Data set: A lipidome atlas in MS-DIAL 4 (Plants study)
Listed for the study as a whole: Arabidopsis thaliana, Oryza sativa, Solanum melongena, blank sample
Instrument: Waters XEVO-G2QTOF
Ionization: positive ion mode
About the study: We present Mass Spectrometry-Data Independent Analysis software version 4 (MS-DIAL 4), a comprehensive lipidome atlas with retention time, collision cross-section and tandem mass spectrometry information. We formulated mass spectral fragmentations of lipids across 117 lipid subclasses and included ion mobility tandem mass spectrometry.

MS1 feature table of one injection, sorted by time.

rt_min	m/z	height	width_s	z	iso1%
12.39	1036.971	1.8e3	7	-	-
12.39	129.103	8.5e2	7	-	-
12.39	961.949	7.8e2	6	-	-
12.39	147.926	7.8e2	2	-	-
12.39	449.343	7.0e2	3	-	-
12.39	139.125	4.6e2	3	-	-
12.39	187.127	2.9e2	5	-	-
12.39	167.104	2.9e2	1	-	-
12.39	1011.958	2.2e3	3	-	-
12.39	1051.973	5.2e2	2	-	-
12.39	485.435	4.2e2	3	-	-
12.39	1077.994	2.8e2	5	-	-
12.39	279.159	1.0e3	3	-	-
12.39	450.361	8.2e2	9	-	-
12.39	1051.992	6.8e2	4	-	-
12.39	428.377	4.1e2	1	-	-
12.39	155.106	3.4e2	2	-	-
12.40	251.188	9.4e2	3	-	-
12.40	960.939	7.6e2	4	-	-
12.40	413.263	6.1e2	3	-	-
12.40	156.113	4.5e2	3	-	-
12.40	537.444	2.9e2	4	-	-
12.40	261.152	2.8e2	2	-	-
12.40	1037.976	1.5e3	6	-	-
12.40	190.958	1.3e3	27	-	-
12.40	419.316	5.9e2	1	-	-
12.40	710.479	4.0e2	1	-	-
12.40	451.351	3.8e2	1	-	-
12.41	1038.996	6.0e2	4	-	-
12.41	102.091	5.5e2	2	-	-
12.41	986.774	3.3e2	2	-	-
12.41	1100.837	2.8e2	2	-	-
12.41	199.174	5.2e2	2	-	-
12.41	118.089	4.6e2	1	-	-
12.41	428.384	3.6e2	7	-	-
12.41	198.161	3.2e2	3	-	-
12.42	536.431	7.0e2	4	-	-
12.42	129.099	5.0e2	2	-	-
12.42	1101.810	3.7e2	2	-	-
12.42	690.513	3.1e2	3	-	-
12.42	449.333	6.4e2	4	1	31
12.42	193.143	3.9e2	7	-	-
12.42	1053.976	3.3e2	4	-	-
12.43	986.965	8.5e2	5	-	-
12.43	279.163	1.0e3	2	-	-
12.43	371.319	5.4e2	5	-	-
12.43	436.340	4.9e2	2	-	-
12.43	427.377	1.3e3	20	-	-
12.43	1040.009	3.4e2	2	-	-
12.44	894.542	3.2e2	2	-	-
12.44	309.223	3.1e2	2	-	-
12.44	211.103	2.8e2	1	-	-
12.44	1079.010	2.7e2	3	-	-
12.44	121.124	1.2e3	5	-	-
12.44	156.141	4.9e2	2	-	-
12.44	986.775	4.3e2	2	-	-
12.45	987.790	5.8e2	6	-	-
12.45	1077.984	3.6e2	2	-	-
12.45	118.088	3.8e2	2	-	-
12.45	226.183	2.7e2	2	-	-
12.46	450.346	5.8e2	2	-	-
12.46	139.042	2.9e2	4	-	-
12.46	167.037	8.3e2	2	-	-
12.46	871.559	6.0e2	3	1	67
12.46	418.237	4.6e2	1	-	-
12.46	207.160	2.8e2	5	-	-
12.47	970.924	1.5e3	5	1	59
12.47	129.103	9.9e2	13	-	-
12.47	234.060	6.4e2	2	-	-
12.47	536.438	5.8e2	10	-	-
12.47	987.942	5.1e2	7	-	-
12.47	449.340	9.2e2	2	-	-
12.47	195.123	7.1e2	2	-	-
12.47	393.286	5.2e2	2	-	-
12.47	996.931	3.0e2	2	-	-
12.47	139.125	3.0e2	2	-	-
12.47	147.932	1.3e3	8	-	-
12.47	419.313	5.8e2	6	-	-
12.47	234.058	5.3e2	2	-	-
12.47	997.949	4.0e2	3	-	-
12.47	142.124	3.4e2	3	-	-
12.47	163.135	3.2e2	2	-	-
12.47	169.133	2.7e2	3	-	-
12.48	1010.950	1.7e3	3	-	-
12.48	171.150	1.1e3	15	-	-
12.48	241.204	4.6e2	4	-	-
12.48	1038.990	3.3e2	3	-	-
12.48	125.108	4.6e2	4	-	-
12.49	413.268	7.9e2	3	-	-
12.49	987.965	6.4e2	3	-	-
12.49	239.121	2.9e2	3	-	-
12.49	420.326	2.8e2	2	-	-
12.49	279.160	1.2e3	6	-	-
12.49	413.260	6.0e2	3	-	-
12.49	1012.965	5.5e2	2	-	-
12.49	986.794	5.1e2	2	-	-
12.49	371.307	4.3e2	2	-	-
12.49	139.047	3.8e2	3	-	-
12.49	187.129	3.0e2	6	-	-
12.49	537.432	2.9e2	5	-	-
